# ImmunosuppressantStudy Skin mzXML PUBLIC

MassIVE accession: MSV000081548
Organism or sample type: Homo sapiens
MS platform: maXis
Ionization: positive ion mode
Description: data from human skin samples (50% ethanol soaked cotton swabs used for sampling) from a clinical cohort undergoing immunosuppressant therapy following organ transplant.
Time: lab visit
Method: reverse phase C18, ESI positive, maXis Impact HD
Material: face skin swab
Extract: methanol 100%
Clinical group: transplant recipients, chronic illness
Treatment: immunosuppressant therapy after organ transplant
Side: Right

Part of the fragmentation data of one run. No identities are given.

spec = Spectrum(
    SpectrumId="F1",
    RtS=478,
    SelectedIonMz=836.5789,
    mz=np.array([311.2940,312.2971,313.2995,836.5787]),
    intensity=np.array([4,4,2,100])
)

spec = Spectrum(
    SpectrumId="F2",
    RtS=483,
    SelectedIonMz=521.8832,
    mz=np.array([133.1032,149.1289,153.0847,173.1528,175.1317,187.0856,201.1589,209.1146,233.1649,239.1396,270.3163,280.2993,283.2676,311.2975,325.3120,326.3137,329.1113,369.2646,389.2177,423.2676,445.2438,501.3398,505.3257,519.3666,520.3669]),
    intensity=np.array([33,25,30,46,46,42,30,30,32,29,26,30,53,100,51,24,31,30,37,42,30,28,32,82,27])
)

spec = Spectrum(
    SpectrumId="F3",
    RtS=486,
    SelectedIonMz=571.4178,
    mz=np.array([89.0622,97.0653,105.0723,111.1131,121.1030,123.0409,123.0821,134.0882,149.0581,153.1288,193.1103,214.1161,265.2234,283.2606,287.1441,311.2785,311.2946,312.2975,313.2970,317.1726,345.2115,411.3559,540.8611,568.3716,568.8692,569.3734,569.8561,571.4175]),
    intensity=np.array([1,1,1,1,1,1,1,1,1,1,1,1,1,1,2,1,1,1,2,2,1,1,1,1,2,2,1,100])
)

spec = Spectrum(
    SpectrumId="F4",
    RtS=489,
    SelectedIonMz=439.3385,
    mz=np.array([93.0718,95.0519,95.0857,105.0713,109.0674,109.1014,121.0995,123.1195,135.1190,137.1325,147.1148,149.0980,157.1019,161.1301,175.1497,177.1264,187.1492,189.1609,191.1802,205.1590,215.1846,233.1525,275.1250,283.2094,287.2353,288.2426,301.2187,421.3481]),
    intensity=np.array([45,53,87,44,44,68,74,40,55,47,40,46,61,62,97,52,59,56,100,55,41,79,41,52,52,52,53,49])
)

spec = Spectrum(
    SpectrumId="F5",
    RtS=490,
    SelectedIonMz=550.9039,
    mz=np.array([115.1129,117.0912,133.0860,173.1531,175.1324,177.1118,211.0941,231.1944,233.1771,289.1635,311.2214,341.3058,369.2607,371.2351,387.2592,487.3265,548.3909,549.3748]),
    intensity=np.array([56,48,68,62,27,20,40,23,21,20,22,26,24,40,23,25,23,100])
)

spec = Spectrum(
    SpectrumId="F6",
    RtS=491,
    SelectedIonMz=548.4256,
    mz=np.array([115.1131,116.1151,117.0922,121.0636,133.0831,173.1540,175.1326,177.1126,189.1113,227.1278,228.1309,231.1905,233.1675,245.1388,246.1439,251.1814,311.2185,313.2061,341.3028,342.3178,369.2543,371.2397,372.2505,387.2629,428.3054,429.2785,445.3169,511.3958]),
    intensity=np.array([44,22,26,22,30,85,26,25,39,100,22,21,28,52,22,23,23,24,72,22,22,39,22,28,30,30,23,33])
)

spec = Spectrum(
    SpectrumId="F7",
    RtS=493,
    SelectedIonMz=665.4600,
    mz=np.array([87.0447,109.1003,125.0976,177.1138,183.0941,184.0734,189.1128,211.0941,227.1289,283.2631,311.2612,311.2935,312.2949,351.1764,387.2399,409.2199,410.2226,455.3747,477.3560,483.3652,495.2571,505.3510,506.3491,507.3537,551.3245,607.3936,663.4747,665.4594]),
    intensity=np.array([3,2,4,2,3,13,4,10,4,6,3,12,3,3,4,14,3,3,9,3,3,10,3,3,3,3,13,100])
)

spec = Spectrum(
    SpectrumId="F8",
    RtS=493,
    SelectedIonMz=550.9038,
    mz=np.array([97.1029,117.0642,117.0909,118.0933,167.1035,173.1521,231.1946,293.1786,311.2200,311.2903,369.2627,373.3683,387.2647,429.2808,430.2871,445.3121,505.3414,538.3324,543.3871,548.3987,549.3740]),
    intensity=np.array([35,24,30,39,23,100,47,30,40,27,37,23,47,38,23,30,41,37,23,28,89])
)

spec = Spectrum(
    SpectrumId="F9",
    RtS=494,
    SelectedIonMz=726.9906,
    mz=np.array([87.0458,89.0601,90.0647,97.1008,117.0926,133.0857,146.0969,177.1113,189.1123,221.1133,227.1234,283.1754,283.2624,284.2644,311.2934,312.2969,339.3253,340.3261,341.3300,377.2163,378.2139,421.2419,483.3623,486.3130,683.3809,723.4935,723.9424,725.4834]),
    intensity=np.array([3,4,3,3,4,9,4,10,3,3,3,3,16,5,36,8,100,20,3,5,4,4,3,3,3,4,3,3])
)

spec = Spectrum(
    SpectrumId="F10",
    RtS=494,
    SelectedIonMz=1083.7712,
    mz=np.array([149.0191,207.1013,227.1265,234.1732,249.1173,283.2639,311.2906,312.2948,347.2812,367.2822,421.2358,431.3062,443.2534,467.3645,485.3027,533.3810,561.3740,587.3884,605.4017,619.3954,619.4409,629.4495,630.4791,768.0405,941.9886,1035.4070,1081.7417,1083.7700]),
    intensity=np.array([8,7,10,8,8,16,32,7,7,8,9,7,7,9,8,10,8,8,9,15,10,8,11,7,10,8,7,100])
)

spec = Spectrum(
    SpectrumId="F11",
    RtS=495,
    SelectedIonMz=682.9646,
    mz=np.array([87.0451,89.0598,133.0871,171.1041,175.0972,177.1123,188.1055,221.1376,227.1266,243.1218,283.2609,311.2939,312.2968,333.1902,337.3099,339.3249,340.3284,341.3315,369.2216,377.2159,385.2320,421.2413,429.2463,485.3055,497.3866,596.3262,657.3748,680.4514]),
    intensity=np.array([2,4,7,2,2,5,2,2,3,1,2,8,3,1,2,100,29,3,2,2,1,2,3,2,2,2,2,2])
)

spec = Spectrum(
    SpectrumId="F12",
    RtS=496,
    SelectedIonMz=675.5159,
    mz=np.array([125.0983,133.0887,190.1142,191.1274,227.1255,239.1239,283.2615,284.2610,311.2921,312.2984,313.2765,321.2464,339.3243,340.3283,359.2162,377.2163,417.2245,418.2304,419.2377,420.2408,423.2339,469.3501,483.3618,487.3248,590.3271,672.4675,673.4741,675.5123]),
    intensity=np.array([6,7,7,6,16,6,15,7,24,11,14,9,40,11,7,9,13,8,22,7,6,10,7,9,6,11,28,100])
)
